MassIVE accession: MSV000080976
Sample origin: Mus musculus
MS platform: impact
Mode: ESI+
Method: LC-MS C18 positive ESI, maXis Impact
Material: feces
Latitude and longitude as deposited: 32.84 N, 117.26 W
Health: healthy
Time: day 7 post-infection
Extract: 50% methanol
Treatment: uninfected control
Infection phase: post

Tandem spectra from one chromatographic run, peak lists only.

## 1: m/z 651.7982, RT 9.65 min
Strong, >50%: 389.254, 648.437, 648.686, 648.753, 648.942, 649.190, 649.427
Medium, 10-50%: 117.094, 175.135, 447.292, 629.760, 649.094, 649.929, 650.170

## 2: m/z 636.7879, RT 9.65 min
Strong, >50%: 117.095, 175.136, 389.252, 634.084, 634.418, 634.753
Medium, 10-50%: 403.251, 432.275, 447.294, 461.291, 490.313, 505.332, 519.332, 635.087

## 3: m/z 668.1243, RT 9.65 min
Strong, >50%: 115.080, 117.095, 175.135, 389.249, 447.290, 505.330, 644.097, 644.432, 644.770
Medium, 10-50%: 108.091, 157.123, 186.129, 313.198, 621.413

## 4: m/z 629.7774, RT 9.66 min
Strong, >50%: 627.909, 628.160
Medium, 10-50%: 87.048, 108.089, 115.079, 117.095, 175.137, 389.253, 447.293, 505.334, 626.425, 626.676, 626.925, 627.179

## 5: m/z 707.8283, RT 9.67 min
Strong, >50%: 117.095, 133.090, 175.138, 177.115, 233.177, 389.250, 653.418, 653.761, 704.788, 705.456
Medium, 10-50%: 99.085, 157.128, 505.335, 705.129

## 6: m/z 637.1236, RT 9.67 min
Strong, >50%: 117.096, 175.138, 389.251, 432.275, 447.293, 461.290, 505.338, 519.336, 634.082, 634.414, 634.757, 634.908, 635.157, 635.418

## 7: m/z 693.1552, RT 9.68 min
Strong, >50%: 117.096, 175.136, 690.114, 690.449
Medium, 10-50%: 87.049, 99.084, 115.079, 157.127, 233.177, 389.248, 447.291, 505.332, 673.449, 691.475

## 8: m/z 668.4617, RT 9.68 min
Strong, >50%: 117.095, 175.137, 644.435, 664.937
Medium, 10-50%: 99.085, 115.078, 389.251, 447.289, 505.327, 563.379, 644.104, 644.767, 665.437, 666.456

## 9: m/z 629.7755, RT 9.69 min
Strong, >50%: 117.095, 175.135, 389.252, 447.294, 505.336, 626.423, 626.675, 626.926, 627.906, 628.159
Medium, 10-50%: 177.115, 497.318, 563.374, 627.173

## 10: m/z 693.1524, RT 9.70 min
Strong, >50%: 87.048, 99.084, 108.089, 115.079, 117.095, 133.090, 157.125, 175.138, 177.117, 233.176, 505.334, 683.422, 690.447, 691.475

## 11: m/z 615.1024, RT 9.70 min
Strong, >50%: 117.096, 389.256
Medium, 10-50%: 87.048, 99.084, 108.089, 115.080, 157.124, 175.138, 233.175, 391.234, 447.290, 449.275, 505.336, 563.377

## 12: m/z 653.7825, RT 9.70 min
Strong, >50%: 117.095, 133.090, 175.136, 389.250, 447.292, 505.340, 563.382, 629.416, 629.757, 650.421
Medium, 10-50%: 87.048, 233.176, 425.266, 634.085

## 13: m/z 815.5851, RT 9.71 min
Strong, >50%: 812.892, 813.227, 813.562
Medium, 10-50%: 117.095, 175.135, 186.128, 389.253, 447.295, 505.337, 563.378, 621.423, 764.196, 764.528, 813.899

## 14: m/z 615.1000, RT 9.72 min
Strong, >50%: 117.095, 175.134, 447.293, 505.333
Medium, 10-50%: 87.049, 115.080, 137.110, 157.126, 331.210, 371.244, 389.250, 446.288, 563.378, 613.397

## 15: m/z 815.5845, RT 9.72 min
Strong, >50%: 812.893, 813.227, 813.563
Medium, 10-50%: 117.094, 175.137, 389.253, 447.295, 505.339, 563.379, 679.463, 756.503, 764.193, 764.533, 813.894

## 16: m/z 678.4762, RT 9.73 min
Strong, >50%: 675.438, 675.688, 675.939
Medium, 10-50%: 87.049, 99.085, 115.079, 117.095, 133.090, 175.136, 233.178, 674.955, 675.765, 676.188, 676.442

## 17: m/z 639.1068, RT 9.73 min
Strong, >50%: 637.432
Medium, 10-50%: 99.085, 117.094, 133.091, 157.124, 175.137, 233.178, 389.255, 447.293, 563.379, 614.751, 615.076, 636.935, 637.189

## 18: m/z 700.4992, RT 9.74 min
Strong, >50%: 117.096, 175.136, 389.251, 393.213, 411.248, 447.293, 678.113, 678.456, 678.790, 697.455, 697.789, 698.122, 698.457
Medium, 10-50%: 563.379

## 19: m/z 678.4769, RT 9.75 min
Strong, >50%: 117.095, 675.443, 675.692, 675.939
Medium, 10-50%: 87.049, 99.085, 108.089, 115.079, 175.137, 389.250, 447.299, 581.351, 676.190, 676.445

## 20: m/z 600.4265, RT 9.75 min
Strong, >50%: 108.091, 117.095, 175.136, 389.256, 447.294, 563.384
Medium, 10-50%: 81.038, 87.048, 115.078, 137.113, 157.127, 347.208, 371.243, 505.340

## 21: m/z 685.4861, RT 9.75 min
Strong, >50%: 117.095, 175.137, 389.244, 447.289, 505.325, 563.373, 682.778, 683.110, 683.447, 683.777
Medium, 10-50%: 476.298, 663.782, 682.091, 682.439

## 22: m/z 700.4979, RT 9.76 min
Strong, >50%: 678.121, 678.454, 678.787, 697.116, 697.453, 697.794, 698.457
Medium, 10-50%: 117.096, 175.137, 447.290, 563.376, 679.455, 696.972, 698.127

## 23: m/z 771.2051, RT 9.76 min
Strong, >50%: 99.084, 117.096, 157.127, 175.136, 402.260, 409.265, 431.280, 460.303, 489.324, 496.329, 716.803, 756.506
Medium, 10-50%: 547.363, 717.136

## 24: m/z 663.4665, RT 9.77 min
Strong, >50%: 87.049, 115.079, 117.095, 133.091, 157.126, 175.137, 447.296
Medium, 10-50%: 99.085, 108.091, 233.179, 505.336, 563.382, 621.422, 661.433

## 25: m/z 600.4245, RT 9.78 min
Strong, >50%: 99.085, 233.176, 389.254, 447.293, 505.334
Medium, 10-50%: 108.090, 115.079, 117.096, 175.137, 313.203, 371.242, 453.293, 563.377, 596.927

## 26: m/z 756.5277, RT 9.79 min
Strong, >50%: 380.249, 409.268, 438.290, 447.294, 467.312, 496.332, 525.353
Medium, 10-50%: 117.096, 175.137, 389.253, 438.791, 467.813, 505.337, 554.374

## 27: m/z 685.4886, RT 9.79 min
Strong, >50%: 117.095, 175.136, 389.248, 447.288, 505.330, 663.445, 663.781, 664.115, 682.778, 683.121, 683.447
Medium, 10-50%: 349.185, 563.368, 682.427

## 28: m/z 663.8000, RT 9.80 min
Strong, >50%: 117.095
Medium, 10-50%: 87.049, 99.084, 108.090, 115.080, 157.126, 175.136, 389.252, 409.271, 447.292, 505.336, 563.377, 660.929, 661.439

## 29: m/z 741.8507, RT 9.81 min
Strong, >50%: 115.079, 117.095, 175.137
Medium, 10-50%: 87.049, 99.085, 108.090, 133.090, 157.125, 233.179, 687.452, 687.794, 688.122, 738.800, 739.490

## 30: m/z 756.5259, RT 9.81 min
Strong, >50%: 117.095, 409.271, 438.291, 438.791, 467.311, 496.335, 496.835, 525.354
Medium, 10-50%: 380.249, 409.774, 447.295, 467.815, 525.854, 554.375

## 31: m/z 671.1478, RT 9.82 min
Strong, >50%: 117.095, 175.136, 389.253, 425.263, 447.292, 454.285, 505.333, 648.771, 649.107, 667.740, 668.100, 668.442, 668.775, 669.456

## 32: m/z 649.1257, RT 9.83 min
Strong, >50%: 87.049, 108.092, 117.095, 175.137, 389.255, 447.294, 505.337
Medium, 10-50%: 89.064, 115.079, 133.090, 157.127, 435.258, 621.419, 647.449

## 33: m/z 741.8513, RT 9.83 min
Strong, >50%: 117.095, 175.136
Medium, 10-50%: 87.049, 99.084, 108.090, 115.079, 133.090, 157.126, 177.117, 233.178, 424.274, 687.453, 687.787, 739.492

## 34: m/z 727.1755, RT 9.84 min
Strong, >50%: 87.050, 117.096, 133.090, 157.127, 175.137, 672.775, 723.485, 724.130, 724.484, 725.477
Medium, 10-50%: 99.085, 410.259, 673.112, 724.802

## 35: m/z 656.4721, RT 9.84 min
Strong, >50%: 389.253, 653.430, 653.681, 653.930
Medium, 10-50%: 117.095, 175.138, 409.270, 432.274, 447.295, 461.295, 490.316, 505.338, 519.337, 654.432

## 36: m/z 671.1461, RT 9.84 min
Strong, >50%: 117.095, 389.253, 648.772, 649.106, 669.464
Medium, 10-50%: 133.090, 175.136, 380.246, 447.294, 505.337, 621.422, 649.436, 668.097, 668.437

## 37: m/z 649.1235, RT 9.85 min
Strong, >50%: 87.049, 108.090, 115.079, 117.095, 175.137, 313.202, 389.253, 447.294, 505.333, 563.377, 647.445
Medium, 10-50%: 157.127, 409.268, 435.263

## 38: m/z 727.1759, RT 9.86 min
Strong, >50%: 117.095, 133.090, 175.136
Medium, 10-50%: 99.086, 115.080, 157.126, 233.176, 389.252, 505.327, 672.770, 673.112, 673.444, 723.483, 725.474

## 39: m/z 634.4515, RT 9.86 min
Strong, >50%: 631.414, 631.665, 631.914
Medium, 10-50%: 99.084, 115.080, 117.095, 157.125, 175.137, 389.251, 391.234, 447.292, 621.419, 632.167, 632.422

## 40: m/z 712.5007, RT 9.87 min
Strong, >50%: 87.048, 99.084, 115.079, 117.096, 133.090, 175.138, 709.470, 709.788, 710.478, 710.740, 710.979
Medium, 10-50%: 157.126, 233.179, 658.772

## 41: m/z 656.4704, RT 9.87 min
Strong, >50%: 117.096, 389.254, 432.274, 447.294, 634.092, 634.430, 653.428, 653.677, 653.934, 654.435
Medium, 10-50%: 157.125, 175.137, 505.339, 654.095

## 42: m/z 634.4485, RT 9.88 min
Strong, >50%: 447.294, 631.411, 631.662, 631.915
Medium, 10-50%: 99.085, 108.090, 117.095, 175.136, 389.252, 449.272, 505.334, 563.376, 632.166, 632.416

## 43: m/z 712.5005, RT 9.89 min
Strong, >50%: 108.089, 115.080, 117.094, 133.090, 157.126, 175.134, 447.286, 563.376, 658.102, 658.433, 709.468, 710.474, 710.730, 710.975

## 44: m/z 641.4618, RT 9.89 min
Strong, >50%: 117.096, 313.203, 389.253, 409.269, 410.263, 438.289, 439.281, 447.292, 468.302, 505.332, 637.934, 638.420, 638.666, 639.420

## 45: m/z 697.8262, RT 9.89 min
Strong, >50%: 695.971, 696.221
Medium, 10-50%: 89.065, 99.084, 115.079, 117.095, 133.089, 175.138, 405.248, 521.329, 694.787, 695.127, 695.469, 695.724

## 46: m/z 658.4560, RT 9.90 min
Strong, >50%: 117.096, 389.253, 447.294, 505.338, 634.091, 634.428
Medium, 10-50%: 89.064, 115.079, 233.178, 409.265, 432.272, 461.295, 563.378, 634.753

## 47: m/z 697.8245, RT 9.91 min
Strong, >50%: 695.971, 696.220
Medium, 10-50%: 87.048, 99.084, 108.090, 115.081, 117.095, 133.092, 157.127, 175.137, 447.295, 563.378, 695.468, 695.723

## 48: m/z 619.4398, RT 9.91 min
Strong, >50%: 87.048, 108.090, 115.080, 117.095, 157.126, 175.136, 347.205, 389.253, 447.294, 505.338, 540.008, 616.651
Medium, 10-50%: 616.898, 617.154

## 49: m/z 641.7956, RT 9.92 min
Strong, >50%: 117.095, 313.201, 447.298, 619.418
Medium, 10-50%: 87.049, 175.136, 389.255, 410.262, 439.281, 468.302, 505.336, 638.655, 639.094, 639.411

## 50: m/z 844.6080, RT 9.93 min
Strong, >50%: 790.528, 841.919, 842.250, 842.582
Medium, 10-50%: 117.095, 389.252, 505.340, 563.377, 679.459, 790.197, 790.862, 791.197, 841.584, 842.916

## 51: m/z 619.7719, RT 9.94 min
Strong, >50%: 117.095, 389.253, 447.297, 505.334, 540.004, 616.652
Medium, 10-50%: 87.047, 108.089, 157.126, 175.135, 405.249, 419.261, 477.991, 563.378

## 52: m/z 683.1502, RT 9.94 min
Strong, >50%: 117.094, 175.136, 679.448, 679.695
Medium, 10-50%: 87.049, 108.091, 115.080, 157.125, 389.252, 447.293, 505.331, 663.443, 679.949, 680.447

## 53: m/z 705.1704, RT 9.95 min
Strong, >50%: 117.096, 175.135, 389.241, 447.288, 476.296, 505.326, 563.371, 621.412, 682.797, 683.132, 683.459, 702.125, 702.464, 702.789

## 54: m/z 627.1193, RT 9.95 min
Strong, >50%: 115.079, 117.095, 313.204, 380.248, 389.254, 405.250, 446.288, 447.292, 505.333
Medium, 10-50%: 175.136, 463.290, 504.324, 621.421, 625.442

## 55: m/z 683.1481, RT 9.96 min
Strong, >50%: 117.095, 175.136, 679.447, 679.694
Medium, 10-50%: 87.049, 99.085, 108.089, 115.079, 133.090, 157.125, 389.250, 447.293, 505.333, 680.456

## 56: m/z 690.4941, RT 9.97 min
Strong, >50%: 115.079, 117.095, 133.089, 175.136, 233.178, 305.158, 389.253, 396.245, 447.294, 687.451, 687.786, 688.127
Medium, 10-50%: 367.225, 505.338

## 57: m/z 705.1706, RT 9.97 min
Strong, >50%: 682.792, 683.131, 683.457
Medium, 10-50%: 117.095, 175.138, 389.244, 418.260, 447.288, 505.324, 563.364, 701.786, 702.122, 702.462, 702.797

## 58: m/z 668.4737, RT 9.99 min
Strong, >50%: 99.086, 108.090, 115.080, 117.095, 157.126, 175.136
Medium, 10-50%: 87.047, 133.091, 377.219, 389.254, 435.258, 447.293, 563.381, 621.419

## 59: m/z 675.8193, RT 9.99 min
Strong, >50%: 673.955, 674.205
Medium, 10-50%: 117.095, 133.091, 157.127, 175.137, 389.252, 409.273, 432.270, 447.298, 672.779, 673.113, 673.448, 673.709

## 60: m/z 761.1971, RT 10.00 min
Strong, >50%: 117.095, 175.136, 380.248, 389.253, 409.268, 409.770, 438.289, 447.296, 467.310, 467.809, 496.333, 496.833, 525.352, 525.855
